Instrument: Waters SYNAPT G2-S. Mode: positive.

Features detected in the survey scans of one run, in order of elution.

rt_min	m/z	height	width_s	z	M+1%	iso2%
11.80	389.037	4.4e2	1	-	-	-
11.81	662.029	3.7e2	2	-	-	-
11.81	498.032	3.8e2	2	-	-	-
11.82	556.025	4.5e2	1	-	-	-
11.83	1194.026	5.9e2	3	-	-	-
11.85	338.031	5.6e2	2	-	-	-
11.85	554.028	5.3e2	3	-	-	-
11.85	658.035	5.3e2	2	-	-	-
11.85	714.023	3.6e2	3	-	-	-
11.91	336.035	4.6e2	1	-	-	-
11.92	505.023	3.9e2	6	-	-	-
11.92	395.028	3.9e2	4	-	-	-
11.92	714.028	6.4e2	2	-	-	-
11.92	662.029	5.1e2	2	-	-	-
11.93	606.028	4.9e2	2	-	-	-
11.93	447.030	4.4e2	1	-	-	-
11.94	717.023	5.2e2	3	-	-	-
11.94	643.371	4.5e2	2	-	-	-
11.94	609.026	6.6e2	2	-	-	-
11.94	554.028	6.6e2	3	-	-	-
11.94	656.035	4.3e2	2	-	-	-
11.94	611.021	3.6e2	2	-	-	-
11.95	603.033	6.6e2	2	-	-	-
11.96	1196.023	4.5e2	7	-	-	-
11.96	716.027	4.0e2	2	-	-	-
11.96	660.029	6.5e2	4	-	-	-
11.97	395.027	3.7e2	2	-	-	-
11.97	442.039	7.4e2	3	-	-	-
11.97	1198.023	3.6e2	2	-	-	-
11.98	714.026	7.2e2	1	-	-	-
11.98	336.031	3.7e2	1	-	-	-
11.99	500.031	3.5e2	4	-	-	-
11.99	660.034	6.3e2	2	-	-	-
11.99	450.026	6.0e2	7	-	-	-
11.99	606.027	5.5e2	3	-	-	-
12.00	712.027	5.8e2	1	-	-	-
12.00	716.019	3.5e2	2	-	-	-
12.01	554.030	6.1e2	4	-	-	-
12.01	447.029	4.0e2	2	-	-	-
12.02	660.037	4.3e2	2	-	-	-
12.03	336.037	4.2e2	2	-	-	-
12.03	606.031	5.9e2	2	-	-	-
12.03	1192.036	5.7e2	1	-	-	-
12.04	473.530	3.6e2	4	-	-	-
12.04	550.037	6.0e2	2	-	-	-
12.04	395.027	4.3e2	5	-	-	-
12.04	1194.031	5.3e2	2	-	-	-
12.05	717.025	3.8e2	3	-	-	-
12.05	660.022	4.9e2	2	1	65	-
12.07	389.036	4.6e2	1	-	-	-
12.07	714.035	4.7e2	2	-	-	-
12.07	340.030	7.2e2	7	-	-	-
12.07	1198.025	3.8e2	4	-	-	-
12.07	716.021	3.5e2	2	-	-	-
12.08	471.534	4.2e2	1	-	-	-
12.08	608.025	5.3e2	2	-	-	-
12.08	445.032	5.0e2	3	-	-	-
12.08	553.028	4.2e2	4	-	-	-
12.08	716.028	3.9e2	5	-	-	-
12.09	714.026	7.1e2	3	-	-	-
12.09	710.037	4.4e2	2	-	-	-
12.09	1192.041	3.6e2	3	-	-	-
12.11	603.040	4.1e2	2	-	-	-
12.12	474.528	3.7e2	3	-	-	-
12.12	442.041	5.2e2	3	-	-	-
12.12	1196.017	3.6e2	7	-	-	-
12.13	713.035	6.2e2	3	-	-	-
12.14	658.033	6.7e2	2	1	15	-
12.14	656.036	3.8e2	6	-	-	-
12.14	338.033	7.3e2	8	-	-	-
12.15	662.026	5.2e2	13	-	-	-
12.15	556.030	3.8e2	6	-	-	-
12.15	1194.025	4.7e2	18	-	-	-
12.16	1198.027	3.8e2	4	-	-	-
12.17	1194.037	4.3e2	1	-	-	-
12.17	709.908	3.8e2	2	-	-	-
12.17	338.036	4.4e2	2	-	-	-
12.17	445.032	4.0e2	2	-	-	-
12.17	1032.031	6.3e2	1	-	-	-
12.18	709.409	4.3e2	5	-	-	-
12.18	658.029	4.3e2	2	-	-	-
12.19	1037.022	4.0e2	1	-	-	-
12.19	393.032	4.4e2	2	-	-	-
12.20	658.038	5.7e2	3	-	-	-
12.20	1196.026	4.4e2	6	-	-	-
12.20	716.028	3.7e2	3	-	-	-
12.20	606.031	4.2e2	6	-	-	-
12.20	447.033	3.8e2	1	-	-	-
12.22	710.036	3.6e2	5	-	-	-
12.22	603.035	5.2e2	2	-	-	-
12.24	717.024	4.6e2	1	-	-	-
12.24	500.030	5.6e2	1	-	-	-
12.25	1192.034	4.5e2	2	-	-	-
12.25	731.417	5.2e2	4	-	-	-
12.26	554.028	6.4e2	4	-	-	-
12.27	658.024	3.6e2	1	-	-	-
12.28	709.038	3.7e2	2	-	-	-
12.28	1196.027	3.9e2	8	-	-	-
12.29	662.027	5.2e2	6	-	-	-
12.29	658.032	5.6e2	7	-	-	-
12.29	395.027	3.6e2	8	-	-	-
12.30	340.034	3.8e2	2	-	-	-
12.30	393.030	6.6e2	1	-	-	-
12.30	753.431	3.8e2	4	-	-	-
12.31	711.037	7.2e2	5	-	-	-
12.31	658.039	5.4e2	2	-	-	-
12.31	495.041	6.1e2	3	-	-	-
12.34	753.930	4.6e2	3	-	-	-
12.35	336.036	4.0e2	9	-	-	-
12.36	150.105	4.8e2	6	-	-	-
12.37	391.034	7.0e2	8	-	-	-
12.37	447.030	4.7e2	1	-	-	-
12.37	505.022	3.8e2	4	-	-	-
12.37	656.037	3.6e2	5	-	-	-
12.37	716.021	4.3e2	2	-	-	-
12.38	554.036	4.7e2	2	-	-	-
12.38	471.533	3.9e2	1	-	-	-
12.38	658.036	3.8e2	1	-	-	-
12.39	498.031	3.7e2	3	-	-	-
12.39	608.029	3.7e2	5	-	-	-
12.40	717.023	4.1e2	3	-	-	-
12.41	775.946	3.9e2	3	-	-	-
12.41	1194.030	5.8e2	6	-	-	-
12.42	775.441	5.3e2	1	-	-	-
12.42	1192.034	4.3e2	4	-	-	-
12.43	609.026	5.5e2	4	1	19	-
12.43	606.030	5.2e2	2	-	-	-
12.44	1198.030	3.8e2	1	-	-	-
12.44	775.443	4.5e2	2	-	-	-
12.44	660.030	6.6e2	7	-	-	-
12.45	450.026	5.8e2	7	-	-	-
12.45	716.026	5.4e2	2	-	-	-
12.47	609.027	7.3e2	2	-	-	-
12.47	797.454	5.2e2	3	-	-	-
12.47	442.037	7.5e2	10	-	-	-
12.47	336.037	4.3e2	1	-	-	-
12.48	603.040	5.0e2	3	-	-	-
12.50	389.036	4.0e2	1	-	-	-
12.50	604.032	3.5e2	3	-	-	-
12.51	1198.017	3.5e2	4	-	-	-
12.51	712.031	6.4e2	2	-	-	-
12.52	660.028	6.5e2	4	-	-	-
12.52	1035.015	4.0e2	1	-	-	-
12.52	639.280	3.8e2	4	-	-	-
12.52	445.033	3.7e2	1	-	-	-
12.52	797.960	3.6e2	4	-	-	-
12.53	819.469	6.7e2	4	-	-	-
12.54	606.035	5.2e2	2	-	-	-
12.56	711.039	6.3e2	4	-	-	-
12.56	450.029	4.0e2	3	-	-	-
12.57	1194.020	3.7e2	5	-	-	-
12.57	841.480	5.0e2	4	-	-	-
12.57	717.022	4.6e2	3	-	-	-
12.57	712.023	5.8e2	3	-	-	-
12.57	1033.028	3.8e2	3	1	47	-
12.58	505.023	3.8e2	2	-	-	-
12.59	503.030	6.4e2	1	-	-	-
12.59	395.027	4.3e2	4	-	-	-
12.59	556.022	3.7e2	2	-	-	-
12.59	1194.030	5.0e2	2	-	-	-
12.59	841.983	4.0e2	6	-	-	-
12.60	340.033	4.1e2	2	-	-	-
12.60	554.029	6.6e2	3	-	-	-
12.61	1196.026	4.2e2	6	-	-	-
12.61	660.030	5.9e2	13	-	-	-
12.61	550.038	4.7e2	1	-	-	-
12.62	603.034	5.0e2	3	-	-	-
12.62	1192.026	4.1e2	2	-	-	-
12.62	658.033	5.5e2	9	-	-	-
12.62	338.035	7.1e2	2	-	-	-
12.63	662.027	4.0e2	6	-	-	-
12.63	606.032	4.5e2	2	-	-	-
12.64	638.270	4.0e2	2	-	-	-
12.64	447.028	3.6e2	1	-	-	-
12.64	553.028	4.2e2	1	-	-	-
12.65	716.027	6.8e2	2	-	-	-
12.65	863.491	5.1e2	2	-	-	-
12.65	1035.041	4.8e2	1	-	-	-
12.65	713.036	5.4e2	2	-	-	-
12.65	609.031	5.2e2	4	-	-	-
12.67	658.029	6.0e2	1	-	-	-
12.67	552.035	5.6e2	3	-	-	-
12.67	450.027	4.6e2	2	-	-	-
12.67	336.036	4.2e2	2	-	-	-
12.68	393.027	5.5e2	2	-	-	-
12.68	863.499	4.0e2	1	2	83	-
12.68	886.010	3.9e2	3	-	-	-
12.69	1194.034	6.5e2	1	-	-	-
12.69	716.025	3.8e2	2	-	-	-
12.70	885.505	4.1e2	2	1	48	-
12.71	442.037	6.8e2	6	-	-	-
12.71	660.035	5.2e2	3	-	-	-
12.71	662.022	4.0e2	5	-	-	-
12.72	1198.028	4.3e2	2	-	-	-
12.72	553.029	3.9e2	2	-	-	-
12.72	712.032	7.5e2	1	-	-	-
12.72	472.532	3.9e2	2	-	-	-
12.73	714.026	6.5e2	3	-	-	-
12.73	611.022	4.5e2	3	-	-	-
12.73	907.515	4.0e2	2	1	33	-
